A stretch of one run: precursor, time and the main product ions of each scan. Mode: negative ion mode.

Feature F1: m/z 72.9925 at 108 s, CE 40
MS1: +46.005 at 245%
strong (>30%): 72.9926
weak (<5%): 51.1530 51.6885

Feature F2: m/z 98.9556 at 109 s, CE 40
strong (>30%): 98.9557
medium (5-30%): 72.9925
weak (<5%): 71.0134 81.9528

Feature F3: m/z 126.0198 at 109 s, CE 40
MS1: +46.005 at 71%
strong (>30%): 82.0294
medium (5-30%): 126.0197

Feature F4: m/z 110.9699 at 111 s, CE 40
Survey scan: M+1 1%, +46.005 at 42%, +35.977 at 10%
strong (>30%): 55.3074 97.9634 98.7943 101.4878

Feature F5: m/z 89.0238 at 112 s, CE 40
strong (>30%): 60.9924

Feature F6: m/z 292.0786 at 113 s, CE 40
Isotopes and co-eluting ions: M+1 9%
strong (>30%): 88.9878
medium (5-30%): 60.9924

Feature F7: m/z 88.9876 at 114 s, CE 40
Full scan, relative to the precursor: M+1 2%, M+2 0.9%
strong (>30%): 60.9924 88.9876

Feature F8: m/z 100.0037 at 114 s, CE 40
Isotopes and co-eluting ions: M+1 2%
strong (>30%): 72.9925
medium (5-30%): 100.0037

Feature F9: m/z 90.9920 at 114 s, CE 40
strong (>30%): 60.9925 61.9961 62.9966 90.9920
medium (5-30%): 52.0381 65.0679 72.9925 88.0417

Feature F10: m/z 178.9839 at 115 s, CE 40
strong (>30%): 59.0131 71.0132 88.9877
medium (5-30%): 60.9924 89.0240 90.9979 134.9681 134.9881
weak (<5%): 96.9888

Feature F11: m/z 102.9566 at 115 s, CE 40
strong (>30%): 59.0132
medium (5-30%): 57.0337
weak (<5%): 74.9615

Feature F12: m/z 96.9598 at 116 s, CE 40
strong (>30%): 96.9599
medium (5-30%): 78.9585
weak (<5%): 79.9569

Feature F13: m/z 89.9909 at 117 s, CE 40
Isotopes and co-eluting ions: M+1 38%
strong (>30%): 60.9924
weak (<5%): 61.9958 89.9911

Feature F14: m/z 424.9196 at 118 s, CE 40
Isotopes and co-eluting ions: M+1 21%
strong (>30%): 88.9876 110.9699
medium (5-30%): 57.9657 64.0631 68.0265 92.0814 92.0861 160.9775 305.9824 370.2986

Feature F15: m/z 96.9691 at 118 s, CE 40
strong (>30%): 78.9585 79.9569

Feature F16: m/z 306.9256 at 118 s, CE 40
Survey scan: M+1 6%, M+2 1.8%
strong (>30%): 90.9711 144.9456
medium (5-30%): 216.9306

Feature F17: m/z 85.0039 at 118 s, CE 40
strong (>30%): 85.0039
medium (5-30%): 57.9927

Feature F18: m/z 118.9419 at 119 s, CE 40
strong (>30%): 72.9926 75.0083 118.9424
medium (5-30%): 95.9523 100.9878
weak (<5%): 59.0132

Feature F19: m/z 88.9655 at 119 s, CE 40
strong (>30%): 60.9924

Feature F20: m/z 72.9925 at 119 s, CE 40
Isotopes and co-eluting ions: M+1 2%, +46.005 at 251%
strong (>30%): 72.9925
weak (<5%): 56.6366 67.2725

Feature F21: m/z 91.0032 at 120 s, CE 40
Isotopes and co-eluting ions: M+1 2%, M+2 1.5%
strong (>30%): 60.9924 62.9967 72.9925
medium (5-30%): 61.9959

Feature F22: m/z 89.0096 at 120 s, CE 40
strong (>30%): 60.9924

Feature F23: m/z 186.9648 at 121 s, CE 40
strong (>30%): 88.9878 96.9598 158.9979
medium (5-30%): 57.0340 60.9926 118.9918 132.9178 142.9406 164.8689

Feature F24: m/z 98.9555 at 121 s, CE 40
strong (>30%): 98.9557
medium (5-30%): 72.9925
weak (<5%): 55.0183 71.0134 78.9581 80.9630 81.9528

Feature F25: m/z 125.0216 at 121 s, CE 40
strong (>30%): 57.0338
medium (5-30%): 57.9411 125.0245

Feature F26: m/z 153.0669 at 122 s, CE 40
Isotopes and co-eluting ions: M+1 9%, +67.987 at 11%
strong (>30%): 64.9984 78.9585 98.9842 108.9888 125.0006
medium (5-30%): 92.0841 94.9248 108.9685 125.0465

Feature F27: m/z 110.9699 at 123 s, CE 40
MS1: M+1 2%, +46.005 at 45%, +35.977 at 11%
strong (>30%): 77.0252 110.9699

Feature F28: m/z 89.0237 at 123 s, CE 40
strong (>30%): 60.9924

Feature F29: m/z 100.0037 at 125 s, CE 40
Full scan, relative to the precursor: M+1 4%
strong (>30%): 72.9925
medium (5-30%): 100.0037

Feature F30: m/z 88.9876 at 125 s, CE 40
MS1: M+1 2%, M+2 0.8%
strong (>30%): 60.9925 88.9876

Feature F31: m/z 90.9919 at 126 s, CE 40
strong (>30%): 60.9925 61.9961 62.9967 90.9917
medium (5-30%): 72.9925

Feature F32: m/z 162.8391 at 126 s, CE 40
strong (>30%): 162.8389
medium (5-30%): 59.0132 103.0400 118.9927
weak (<5%): 72.9965 73.0290 100.9878 111.0227 127.0577 127.8659

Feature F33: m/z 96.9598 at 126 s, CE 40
strong (>30%): 96.9599
medium (5-30%): 78.9585
weak (<5%): 79.9570

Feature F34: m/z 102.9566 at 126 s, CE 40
strong (>30%): 59.0132

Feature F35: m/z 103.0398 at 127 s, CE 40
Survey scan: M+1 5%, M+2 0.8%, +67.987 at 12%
strong (>30%): 59.0132
medium (5-30%): 103.0399

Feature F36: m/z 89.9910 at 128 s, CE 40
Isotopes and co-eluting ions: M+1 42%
strong (>30%): 60.9924
medium (5-30%): 89.9911

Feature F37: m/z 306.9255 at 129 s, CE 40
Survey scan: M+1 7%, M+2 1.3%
strong (>30%): 144.9456
medium (5-30%): 90.9711 216.9304

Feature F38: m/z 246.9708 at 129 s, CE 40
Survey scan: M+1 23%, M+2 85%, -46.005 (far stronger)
strong (>30%): 73.2143 92.0836 113.2846 116.9830 118.5138 128.5280 138.9653

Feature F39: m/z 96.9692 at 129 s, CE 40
strong (>30%): 78.9585
medium (5-30%): 79.9570

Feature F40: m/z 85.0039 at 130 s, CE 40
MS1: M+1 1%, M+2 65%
strong (>30%): 85.0039
medium (5-30%): 57.9928

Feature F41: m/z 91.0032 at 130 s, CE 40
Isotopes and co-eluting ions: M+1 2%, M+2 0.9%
strong (>30%): 60.9924 61.9960 62.9967
medium (5-30%): 72.9929

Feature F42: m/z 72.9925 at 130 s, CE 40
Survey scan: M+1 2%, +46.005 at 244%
strong (>30%): 72.9926
weak (<5%): 56.2061

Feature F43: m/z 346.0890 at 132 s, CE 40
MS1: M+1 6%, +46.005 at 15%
strong (>30%): 88.9875
medium (5-30%): 60.9926
weak (<5%): 53.0814 89.0625 143.1110 190.0966 192.9489 324.8782

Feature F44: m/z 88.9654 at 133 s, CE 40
strong (>30%): 60.9924

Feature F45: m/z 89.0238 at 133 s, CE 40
strong (>30%): 60.9924

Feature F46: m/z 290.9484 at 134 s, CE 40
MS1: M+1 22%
strong (>30%): 128.9679
medium (5-30%): 74.9935 92.0829 125.8728

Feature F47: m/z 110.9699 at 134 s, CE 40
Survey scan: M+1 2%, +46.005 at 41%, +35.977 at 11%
strong (>30%): 55.4293 68.6049 85.3920 110.9694

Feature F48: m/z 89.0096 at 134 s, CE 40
strong (>30%): 60.9925

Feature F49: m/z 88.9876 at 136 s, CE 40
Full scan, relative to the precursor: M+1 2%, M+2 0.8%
strong (>30%): 60.9924 88.9876

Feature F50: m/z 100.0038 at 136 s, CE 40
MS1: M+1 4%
strong (>30%): 72.9925
medium (5-30%): 100.0037

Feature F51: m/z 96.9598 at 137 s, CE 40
strong (>30%): 78.9585 96.9599
weak (<5%): 79.9570

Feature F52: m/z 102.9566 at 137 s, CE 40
strong (>30%): 57.0338
medium (5-30%): 59.0131 73.0289

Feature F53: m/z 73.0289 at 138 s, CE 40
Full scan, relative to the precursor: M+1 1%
strong (>30%): 73.0289
weak (<5%): 52.0572 54.7118 55.0182 56.3678 63.3393 66.7677 70.5370 71.4868

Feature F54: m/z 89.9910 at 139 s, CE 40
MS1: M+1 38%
strong (>30%): 60.9924
medium (5-30%): 89.9911
weak (<5%): 61.9958

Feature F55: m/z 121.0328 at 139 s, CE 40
strong (>30%): 76.0392
medium (5-30%): 121.0305
weak (<5%): 103.0224

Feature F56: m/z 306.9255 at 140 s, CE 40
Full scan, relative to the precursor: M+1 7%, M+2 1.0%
strong (>30%): 90.9711 144.9456
medium (5-30%): 216.9305

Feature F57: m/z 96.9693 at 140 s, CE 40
strong (>30%): 78.9585
medium (5-30%): 79.9570

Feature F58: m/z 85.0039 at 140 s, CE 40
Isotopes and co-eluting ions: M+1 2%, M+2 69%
strong (>30%): 85.0039
medium (5-30%): 57.9927

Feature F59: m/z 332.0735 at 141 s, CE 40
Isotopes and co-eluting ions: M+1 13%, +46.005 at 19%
strong (>30%): 88.9877
medium (5-30%): 60.9923

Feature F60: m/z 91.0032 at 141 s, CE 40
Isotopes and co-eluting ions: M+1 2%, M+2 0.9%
strong (>30%): 60.9926 62.9967
medium (5-30%): 61.9960 72.9926

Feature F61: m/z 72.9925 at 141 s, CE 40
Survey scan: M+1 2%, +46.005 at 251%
strong (>30%): 72.9926
weak (<5%): 53.2185 55.0182 63.8086 67.9814

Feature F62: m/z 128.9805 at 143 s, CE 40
strong (>30%): 88.9875 110.9699
medium (5-30%): 60.9924 92.0815 92.0874

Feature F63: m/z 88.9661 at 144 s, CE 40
strong (>30%): 60.9924

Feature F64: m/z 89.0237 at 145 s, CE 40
strong (>30%): 60.9924

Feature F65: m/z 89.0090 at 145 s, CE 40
strong (>30%): 60.9924

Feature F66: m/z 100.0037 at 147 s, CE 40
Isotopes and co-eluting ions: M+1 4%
strong (>30%): 72.9925
medium (5-30%): 100.0037

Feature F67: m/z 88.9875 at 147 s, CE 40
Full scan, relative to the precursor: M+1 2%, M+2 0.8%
strong (>30%): 60.9924 88.9876

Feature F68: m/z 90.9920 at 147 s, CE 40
strong (>30%): 60.9924 61.9960 62.9968 72.9928 90.9920

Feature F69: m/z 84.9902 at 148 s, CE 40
strong (>30%): 57.9927
medium (5-30%): 54.0507

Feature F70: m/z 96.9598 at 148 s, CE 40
strong (>30%): 78.9585 96.9599
weak (<5%): 79.9568

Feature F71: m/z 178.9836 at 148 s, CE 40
strong (>30%): 59.0131 88.9877
medium (5-30%): 60.9925 71.0133 89.0242 90.9979 134.9684
weak (<5%): 96.9888

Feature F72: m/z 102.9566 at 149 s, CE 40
strong (>30%): 57.0338 59.0131
medium (5-30%): 73.0289
weak (<5%): 75.0083

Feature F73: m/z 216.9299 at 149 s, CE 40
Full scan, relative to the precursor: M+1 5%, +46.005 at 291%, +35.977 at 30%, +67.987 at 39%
strong (>30%): 90.9710 144.9459
medium (5-30%): 50.9455 78.9588 88.9875 92.0832

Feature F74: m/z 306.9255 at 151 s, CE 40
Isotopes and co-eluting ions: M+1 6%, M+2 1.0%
strong (>30%): 144.9456
medium (5-30%): 90.9711 216.9305

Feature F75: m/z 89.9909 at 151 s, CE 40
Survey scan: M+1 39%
strong (>30%): 60.9924
medium (5-30%): 89.9912
weak (<5%): 61.9958

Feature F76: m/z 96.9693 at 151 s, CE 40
strong (>30%): 78.9585
medium (5-30%): 79.9568

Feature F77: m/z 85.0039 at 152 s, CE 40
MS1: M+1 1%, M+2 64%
strong (>30%): 85.0039
weak (<5%): 57.9927

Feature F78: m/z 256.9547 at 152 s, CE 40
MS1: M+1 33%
strong (>30%): 92.0843 116.9826 138.9653 139.9943 144.9231 149.8061 201.0191 229.9883

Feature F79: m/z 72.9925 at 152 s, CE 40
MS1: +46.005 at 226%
strong (>30%): 72.9925
weak (<5%): 55.0182

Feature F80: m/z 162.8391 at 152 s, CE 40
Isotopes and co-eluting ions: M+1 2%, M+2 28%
strong (>30%): 162.8392
medium (5-30%): 59.0131 118.9928
weak (<5%): 72.9927 73.0289 90.8647 100.9877

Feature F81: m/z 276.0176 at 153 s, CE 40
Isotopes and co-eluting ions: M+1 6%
strong (>30%): 102.9485 186.0229
medium (5-30%): 58.9586 87.9254 92.0836 130.0876 142.0319 184.0064 204.0327 248.0237

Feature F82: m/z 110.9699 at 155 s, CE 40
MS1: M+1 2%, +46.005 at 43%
strong (>30%): 65.9977 68.9571 110.9700

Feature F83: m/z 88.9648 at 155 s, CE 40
strong (>30%): 60.9924

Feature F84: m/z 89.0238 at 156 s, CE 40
strong (>30%): 60.9924

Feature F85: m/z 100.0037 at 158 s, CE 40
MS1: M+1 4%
strong (>30%): 72.9926
medium (5-30%): 100.0038

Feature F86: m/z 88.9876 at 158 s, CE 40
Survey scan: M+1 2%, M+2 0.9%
strong (>30%): 60.9924 88.9876

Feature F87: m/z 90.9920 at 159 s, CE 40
strong (>30%): 60.9925 62.9967 72.9927 90.9921
medium (5-30%): 61.9960

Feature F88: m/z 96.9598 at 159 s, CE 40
strong (>30%): 78.9585 96.9599
weak (<5%): 79.9571

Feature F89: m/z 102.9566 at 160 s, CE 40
strong (>30%): 59.0132
medium (5-30%): 57.0340 73.0290
weak (<5%): 74.9612

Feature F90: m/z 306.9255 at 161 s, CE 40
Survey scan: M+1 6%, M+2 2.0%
strong (>30%): 90.9711 144.9456
medium (5-30%): 216.9306

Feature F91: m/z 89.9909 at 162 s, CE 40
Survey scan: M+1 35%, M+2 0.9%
strong (>30%): 60.9924
medium (5-30%): 89.9911
weak (<5%): 61.9958

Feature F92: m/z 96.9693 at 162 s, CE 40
strong (>30%): 78.9585
medium (5-30%): 79.9568 96.9687

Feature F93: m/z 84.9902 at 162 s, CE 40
strong (>30%): 57.9927
medium (5-30%): 52.9137 57.9119

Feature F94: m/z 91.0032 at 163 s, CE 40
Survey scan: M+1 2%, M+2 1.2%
strong (>30%): 60.9925 62.9968
medium (5-30%): 61.9958 72.9927

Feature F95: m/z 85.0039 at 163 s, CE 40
strong (>30%): 85.0039
medium (5-30%): 57.9927

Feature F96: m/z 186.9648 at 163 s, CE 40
strong (>30%): 88.9877
medium (5-30%): 60.9925 96.9599
weak (<5%): 79.9574 132.9182

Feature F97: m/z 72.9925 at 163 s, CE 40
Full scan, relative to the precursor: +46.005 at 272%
strong (>30%): 72.9925
weak (<5%): 62.7317

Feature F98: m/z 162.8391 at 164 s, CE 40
strong (>30%): 162.8390
medium (5-30%): 59.0133 72.9923 92.0857 118.9929 141.8347

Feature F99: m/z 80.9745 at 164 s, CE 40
strong (>30%): 63.8826

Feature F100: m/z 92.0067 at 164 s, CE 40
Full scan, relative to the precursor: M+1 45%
strong (>30%): 62.9968 65.0139
medium (5-30%): 60.9926 72.9928

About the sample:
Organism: Canis lupus familiaris
Instrument: Thermo Q Exactive Orbitrap
Preparation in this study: Serum (100 µL) precipitated with 8:1:1 acetonitrile:methanol:acetone, dried, reconstituted in 0.1% formic acid; reversed-phase C18-PFP UHPLC, Q Exactive Orbitrap, positive and negative ESI separate injections.
Study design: Serum metabolomes of diabetic dogs were compared with breed-matched healthy control dogs to test whether they resemble human type 1 diabetes. Untargeted LC-MS was run in positive and negative ion modes.
Run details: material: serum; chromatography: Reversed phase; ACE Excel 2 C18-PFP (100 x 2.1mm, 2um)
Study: Canine Diabetes - Preliminary Evaluation of Testing Methods
